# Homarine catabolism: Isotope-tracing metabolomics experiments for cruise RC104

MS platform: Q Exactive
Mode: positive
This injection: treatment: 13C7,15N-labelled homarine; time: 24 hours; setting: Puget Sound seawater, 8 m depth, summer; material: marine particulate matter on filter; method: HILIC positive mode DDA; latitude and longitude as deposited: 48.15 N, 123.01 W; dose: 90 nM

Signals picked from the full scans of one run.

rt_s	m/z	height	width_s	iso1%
445	229.1217	2.2e4	25	-
445	339.1409	1.7e4	15	-
445	223.0341	1.6e4	24	-
445	202.9216	1.4e4	21	-
445	245.0161	1.2e4	11	-
445	241.0819	1.2e4	19	-
445	229.1991	7.6e3	11	-
445	188.0270	6.8e3	23	-
447	286.1414	3.3e4	30	-
447	270.1209	1.8e4	22	-
447	226.1073	1.4e4	38	-
447	258.1448	1.2e4	19	-
447	185.0672	1.2e4	17	-
447	76.0884	1.1e4	18	-
447	246.1101	9.3e3	14	-
447	172.1333	6.6e3	7	-
448	141.1386	1.7e4	79	-
448	141.1135	1.6e4	30	-
448	115.0546	1.2e4	34	-
448	247.8846	1.1e4	35	-
448	76.2482	1.0e4	20	-
448	195.1227	9.3e3	14	-
448	168.0688	8.4e3	15	-
448	89.0603	7.3e3	26	-
448	147.0805	7.3e3	12	-
448	198.0172	6.9e3	41	-
449	116.1073	1.3e4	39	-
449	112.0953	1.1e4	16	-
449	158.0951	1.1e4	37	-
449	289.9856	7.7e3	29	-
449	217.1183	7.0e3	32	-
451	113.0479	6.7e4	12	-
451	148.0968	2.2e4	25	-
451	183.0764	1.9e4	14	-
451	114.0512	1.4e4	40	-
451	184.8890	1.2e4	34	-
451	165.0677	1.2e4	36	-
451	179.0638	9.8e3	14	-
452	134.0325	3.6e4	16	-
452	116.0579	3.1e4	36	-
452	141.0509	1.4e4	51	-
452	244.9886	8.5e3	24	-
452	126.0526	6.7e3	11	-
453	162.1124	5.1e4	20	-
453	135.1057	2.6e4	17	-
453	197.0921	2.2e4	20	-
453	259.1036	1.4e4	17	-
453	213.1233	1.4e4	33	-
453	251.0678	1.1e4	19	-
453	117.0661	1.1e4	67	-
453	157.1084	1.0e4	12	-
455	216.0583	2.4e4	18	-
455	145.9855	1.7e4	26	-
455	118.1075	1.6e4	6	-
455	137.1073	1.2e4	71	-
455	88.1037	1.1e4	8	-
455	100.0794	9.8e3	5	-
455	239.1423	8.2e3	23	-
455	216.0952	8.1e3	51	-
455	257.1494	7.5e3	20	-
456	193.1547	6.6e4	24	-
456	168.9460	1.5e4	33	-
456	86.0844	1.2e4	23	-
456	387.2712	1.1e4	43	-
456	261.0433	1.1e4	16	-
456	153.1386	8.9e3	20	-
456	224.1645	7.7e3	6	-
456	277.9218	7.6e3	29	-
457	133.0990	7.7e4	20	-
457	183.0763	3.6e4	9	-
457	124.0412	1.2e4	19	-
457	162.9291	1.1e4	45	-
457	256.0589	1.1e4	26	-
457	73.0848	1.0e4	9	-
459	144.9274	5.2e4	53	-
459	176.0658	3.8e4	17	-
459	87.1003	2.8e4	25	-
459	255.1451	2.5e4	22	-
459	74.0607	1.5e4	11	-
459	171.1856	1.3e4	30	-
459	304.2480	1.2e4	23	-
459	216.0964	1.2e4	26	-
459	168.0655	1.1e4	19	-
459	180.1091	1.0e4	24	-
459	215.0890	9.2e3	12	-
459	170.1176	8.9e3	7	-
459	89.1006	8.3e3	8	-
460	145.0784	3.9e4	7	-
460	162.9070	1.6e4	23	-
460	359.2649	1.6e4	19	-
460	140.0212	1.5e4	36	-
460	147.9593	1.5e4	45	-
460	213.0947	1.2e4	14	-
460	223.0965	1.1e4	16	-
460	252.1019	8.7e3	19	-
460	234.9177	7.9e3	31	-
461	204.1287	2.7e4	8	-
463	89.1078	7.0e4	96	-
463	166.0499	1.6e4	21	-
463	182.1176	1.3e4	19	-
464	391.2839	4.0e4	55	-
465	189.1234	2.4e4	22	-
465	107.0608	1.6e4	43	-
467	192.1230	6.7e4	23	-
467	116.0710	2.1e4	20	-
468	228.0688	2.1e4	16	-
468	189.2074	1.6e4	28	-
468	111.0556	1.7e4	34	-
470	94.0456	2.5e4	23	-
471	118.0682	6.2e4	22	-
471	137.0267	5.2e4	10	-
471	121.0940	4.7e4	23	-
471	119.0687	4.5e4	88	-
472	174.1124	7.8e4	23	-
472	118.1071	6.8e4	14	-
472	118.1214	4.7e4	23	-
472	118.0501	3.6e4	21	-
472	98.0969	3.4e4	65	-
472	215.0894	2.2e4	14	-
474	140.0682	8.0e4	15	-
474	102.0342	4.6e4	23	-
475	60.0452	4.6e4	38	-
475	173.0420	3.5e4	20	-
475	161.0961	2.8e4	27	-
475	191.1107	2.7e4	90	-
476	118.4110	3.2e4	12	-
477	118.1047	6.6e4	18	-
477	118.0711	6.2e4	22	-
477	118.1057	5.2e4	19	-
477	162.0761	3.7e4	15	-
478	61.0404	4.8e4	20	-
478	118.1810	2.7e4	11	-
480	250.0508	5.2e4	104	-
480	102.0553	4.2e4	23	-
480	148.1120	3.4e4	80	-
480	155.0540	3.3e4	13	-
481	154.0443	5.1e4	210	-
481	306.0598	4.5e4	21	-
481	194.0458	4.5e4	22	-
481	60.0581	2.9e4	36	-
481	220.0582	2.4e4	13	-
481	118.1674	2.4e4	6	-
482	153.0536	5.1e4	11	-
482	151.1311	2.2e4	42	-
482	329.2797	2.2e4	15	-
482	211.1077	2.2e4	54	-
482	100.0794	1.8e4	9	-
483	313.1616	3.7e4	10	-
484	269.1011	3.4e4	5	-
484	318.9504	3.2e4	9	-
484	158.9861	1.6e4	101	-
486	172.1161	5.7e4	184	-
486	232.1292	2.8e4	42	-
486	186.0387	2.2e4	15	-
486	231.1338	2.1e4	17	-
486	178.0724	2.0e4	13	-
486	68.0502	1.7e4	5	-
486	174.0138	1.4e4	22	-
486	212.0740	1.4e4	38	-
486	192.9519	1.3e4	25	-
487	119.0604	5.4e4	15	-
487	186.9438	3.6e4	38	-
487	205.0933	3.2e4	18	-
487	215.0886	1.7e4	6	-
487	80.0501	1.6e4	11	-
487	292.0671	1.5e4	10	-
487	213.0943	1.5e4	11	-
487	154.0862	1.2e4	34	-
488	164.0566	5.8e4	18	-
488	124.0396	3.9e4	15	-
488	139.0461	3.5e4	22	-
488	340.2674	3.5e4	81	-
488	125.1074	3.3e4	95	-
488	140.0495	2.4e4	19	-
488	230.2478	2.4e4	35	-
488	299.1600	2.3e4	29	-
488	110.0353	2.2e4	8	-
488	195.0879	1.9e4	56	-
488	243.2067	1.8e4	10	-
488	271.0947	1.8e4	8	-
488	211.9964	1.7e4	11	-
488	327.1409	1.4e4	13	-
488	172.9657	1.4e4	11	-
488	98.0717	1.3e4	58	-
488	144.1383	1.1e4	108	-
488	224.1645	8.8e3	34	-
490	138.0429	5.8e4	20	-
490	96.0449	5.6e4	19	-
490	118.1106	5.1e4	9	-
490	270.0850	2.6e4	13	-
490	384.3582	1.6e4	27	-
490	247.0060	1.4e4	36	-
490	279.1590	1.4e4	23	-
490	134.0351	1.2e4	17	-
490	254.1110	9.8e3	10	-
490	192.1748	9.1e3	35	-
491	307.0438	6.3e4	17	16
491	285.2001	2.0e4	29	-
491	255.9473	1.9e4	21	-
491	215.0886	1.7e4	13	-
